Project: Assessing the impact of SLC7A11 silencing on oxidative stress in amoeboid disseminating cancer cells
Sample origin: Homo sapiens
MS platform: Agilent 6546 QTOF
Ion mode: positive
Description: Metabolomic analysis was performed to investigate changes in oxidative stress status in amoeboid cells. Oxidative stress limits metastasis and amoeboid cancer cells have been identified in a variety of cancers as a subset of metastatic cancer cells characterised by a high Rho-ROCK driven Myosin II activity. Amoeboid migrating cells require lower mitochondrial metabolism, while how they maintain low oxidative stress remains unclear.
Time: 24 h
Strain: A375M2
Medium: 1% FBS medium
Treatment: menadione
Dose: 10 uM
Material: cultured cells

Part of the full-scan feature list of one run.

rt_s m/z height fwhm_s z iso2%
446 605.130 6.1e3 10 - -
446 219.006 5.9e3 16 - -
447 352.109 3.6e4 5 1 -
447 248.076 2.3e4 11 - -
447 508.996 1.8e4 24 - -
447 354.163 1.8e4 6 1 -
447 291.099 1.4e4 8 - -
447 524.963 1.4e4 16 1 -
447 328.117 9.2e3 6 - -
447 473.029 8.9e3 14 - -
447 700.925 8.3e3 25 - -
447 311.119 7.7e3 8 - -
447 265.047 6.4e3 14 - -
447 284.122 6.1e3 10 - -
447 115.086 5.6e3 19 - -
447 333.035 5.5e3 20 - -
448 300.153 1.4e4 5 - -
448 324.114 1.2e4 7 - -
448 262.114 9.8e3 5 - -
448 401.200 9.2e3 13 - -
448 497.164 9.1e3 4 - -
448 232.079 6.6e3 6 - -
448 239.112 6.4e3 13 - -
448 385.241 6.0e3 6 - -
449 243.132 2.5e4 9 - -
449 160.074 1.9e4 13 - -
449 199.142 8.9e3 6 - -
449 530.978 6.1e3 27 - -
450 218.046 2.9e4 13 1 -
452 122.095 1.8e4 9 - -
452 153.994 1.6e4 14 - -
452 148.059 1.2e4 10 - -
452 113.070 1.1e4 7 - -
452 127.062 1.1e4 5 - -
452 418.240 9.4e3 5 - -
452 106.064 6.7e3 6 - -
452 339.200 6.5e3 9 - -
453 169.132 2.5e4 6 - -
453 271.211 1.4e4 7 1 -
453 379.231 1.2e4 7 - -
453 545.118 1.0e4 7 1 -
453 624.945 9.8e3 14 - -
453 127.085 5.9e3 8 - -
454 198.072 3.1e4 6 - -
454 529.152 2.1e4 6 1 -
454 210.103 9.5e3 5 - -
454 721.081 8.6e3 7 1 -
454 225.122 8.4e3 7 - -
454 275.111 7.5e3 6 - -
454 121.990 5.5e3 18 - -
455 286.174 3.3e4 5 1 -
455 328.098 8.3e3 13 - -
455 269.147 8.2e3 6 - -
455 304.094 7.5e3 10 - -
455 402.148 7.3e3 11 - -
455 429.243 6.6e3 8 - -
455 172.005 6.6e3 14 - -
456 738.202 7.1e3 8 1 -
456 122.080 5.5e3 12 - -
457 273.142 2.5e4 9 1 -
457 218.938 1.0e4 43 - -
457 200.100 5.7e3 9 - -
457 247.127 5.7e3 8 - -
458 216.194 1.1e4 9 - -
458 282.216 6.3e3 5 - -
458 230.209 5.5e3 8 - -
459 195.120 2.9e4 6 1 -
459 239.965 1.0e4 47 - -
460 448.982 3.4e4 13 1 9
460 319.025 2.2e4 8 1 -
460 252.169 2.1e4 5 - -
460 266.184 1.3e4 6 - -
460 495.325 1.2e4 5 - -
460 303.047 9.8e3 6 1 28
460 137.985 9.0e3 13 - -
460 392.299 8.6e3 5 - -
460 254.046 8.5e3 6 - -
460 430.239 8.2e3 5 - -
460 433.005 8.0e3 13 - -
460 212.138 6.5e3 5 - -
460 211.142 5.5e3 6 - -
461 428.284 2.4e4 17 1 -
461 419.187 2.1e4 9 1 -
461 470.964 1.1e4 8 - -
461 246.933 9.5e3 39 - -
462 218.054 1.5e4 4 - -
462 374.902 9.4e3 35 - -
462 201.094 6.4e3 9 - -
463 236.898 3.0e4 35 - -
463 428.826 1.9e4 39 - -
463 214.926 1.4e4 62 - -
463 450.807 7.2e3 19 - -
463 258.880 6.8e3 18 - -
463 136.930 6.5e3 27 - -
463 118.927 5.9e3 45 - -
464 116.940 2.2e4 37 - -
464 140.949 9.7e3 26 - -
465 180.929 1.4e4 31 1 22
465 117.930 1.1e4 16 - -
465 218.888 8.4e3 26 - -
